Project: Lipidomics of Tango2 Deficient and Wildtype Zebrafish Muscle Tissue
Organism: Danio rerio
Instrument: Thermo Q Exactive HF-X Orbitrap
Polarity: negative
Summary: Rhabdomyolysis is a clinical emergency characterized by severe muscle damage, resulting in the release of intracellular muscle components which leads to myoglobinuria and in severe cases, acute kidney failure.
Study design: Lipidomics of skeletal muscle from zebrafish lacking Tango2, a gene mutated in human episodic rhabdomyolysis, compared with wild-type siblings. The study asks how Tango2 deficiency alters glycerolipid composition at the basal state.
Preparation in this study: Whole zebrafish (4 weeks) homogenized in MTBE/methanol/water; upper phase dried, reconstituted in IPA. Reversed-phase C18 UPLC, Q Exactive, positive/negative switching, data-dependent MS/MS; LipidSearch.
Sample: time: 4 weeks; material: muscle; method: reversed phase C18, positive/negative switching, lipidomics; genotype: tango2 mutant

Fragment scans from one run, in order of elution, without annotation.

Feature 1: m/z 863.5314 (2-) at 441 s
{"moz": [435.0190, 219.0210, 219.0461, 367.0141, 213.0137, 650.0541, 580.0392, 169.2122], "abundance": [100, 84, 54, 53, 40, 36, 33, 33]}

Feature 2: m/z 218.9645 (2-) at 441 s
{"moz": [160.8417, 174.9897, 201.8341, 125.8723, 198.9994, 178.9924, 158.8924, 170.9871, 198.9817, 175.0373, 129.8667, 184.8761, 202.8869], "abundance": [100, 5, 3, 3, 3, 2, 2, 1, 1, 1, 1, 1, 1]}

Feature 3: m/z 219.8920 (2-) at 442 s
{"moz": [160.8417, 219.8919, 125.8725, 201.8350, 215.5787, 202.8869, 184.8764, 201.8802, 159.8943], "abundance": [100, 10, 3, 3, 2, 1, 1, 1, 1]}

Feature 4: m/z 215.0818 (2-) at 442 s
{"moz": [182.8595, 125.8726, 194.9878, 157.8627, 166.9923, 219.1363, 128.9952, 126.8802, 195.0071, 159.0417, 153.1283, 170.8708, 96.9593, 122.8936, 164.9961, 167.0079, 116.9953, 197.1176], "abundance": [100, 81, 29, 20, 17, 10, 8, 6, 5, 5, 4, 4, 4, 4, 4, 3, 3, 3]}

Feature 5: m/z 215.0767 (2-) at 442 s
{"moz": [182.8598, 125.8725, 194.9878, 157.8624, 166.9926, 219.1316, 195.0072, 116.9953, 126.8805, 128.9952, 159.0423, 153.1289, 78.9180, 170.8707, 61.9873, 177.8805, 197.1181, 122.8942], "abundance": [100, 80, 21, 19, 13, 6, 6, 5, 5, 4, 4, 4, 4, 3, 3, 3, 3, 3]}

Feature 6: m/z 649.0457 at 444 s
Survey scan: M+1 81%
{"moz": [649.0463, 435.0240, 215.2029, 215.2294, 213.0147, 629.0388, 347.0130, 580.0471, 387.0249, 330.9428, 61.9873, 307.9048, 480.8332, 434.0250, 367.0212, 292.8228, 99.0282], "abundance": [100, 20, 11, 7, 4, 3, 3, 2, 2, 2, 1, 1, 1, 1, 1, 1, 1]}

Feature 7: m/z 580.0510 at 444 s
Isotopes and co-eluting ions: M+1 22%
{"moz": [580.0505, 367.0357, 215.2082, 560.0410, 491.0454, 521.4581, 215.1737, 559.0311, 60.9217, 215.2401, 522.4631, 511.0462, 561.4854, 327.2039], "abundance": [100, 8, 5, 2, 2, 2, 1, 1, 1, 1, 1, 1, 1, 1]}

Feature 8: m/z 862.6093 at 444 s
{"moz": [218.9623, 213.0141, 138.1707], "abundance": [100, 62, 23]}

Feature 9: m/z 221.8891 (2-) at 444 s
{"moz": [162.8387, 221.8876, 176.8368, 127.8695, 203.8316], "abundance": [100, 9, 4, 2, 2]}

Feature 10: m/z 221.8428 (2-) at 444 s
{"moz": [162.8387, 221.8426, 176.8368, 127.8696, 203.8317, 125.8728], "abundance": [100, 65, 2, 2, 1, 1]}

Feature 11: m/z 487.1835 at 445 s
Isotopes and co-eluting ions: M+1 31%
{"moz": [259.1069, 73.0398, 487.1840, 215.8122, 173.0586, 85.0399, 215.7871, 426.9807, 466.9897, 160.8419, 433.7253, 189.1647, 158.0156, 183.2279, 447.0010], "abundance": [100, 78, 69, 28, 10, 7, 6, 5, 5, 4, 3, 3, 3, 3, 3]}

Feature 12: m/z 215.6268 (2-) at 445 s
{"moz": [125.8725, 157.8628, 182.8595, 194.9875, 126.8804, 166.9927, 219.1167, 170.8704, 153.1280, 61.9873, 197.1178, 159.0423, 122.8937, 128.9951, 116.9950, 195.0065, 127.8705, 60.5683], "abundance": [100, 29, 24, 12, 7, 7, 6, 4, 3, 3, 3, 3, 3, 3, 3, 3, 1, 1]}
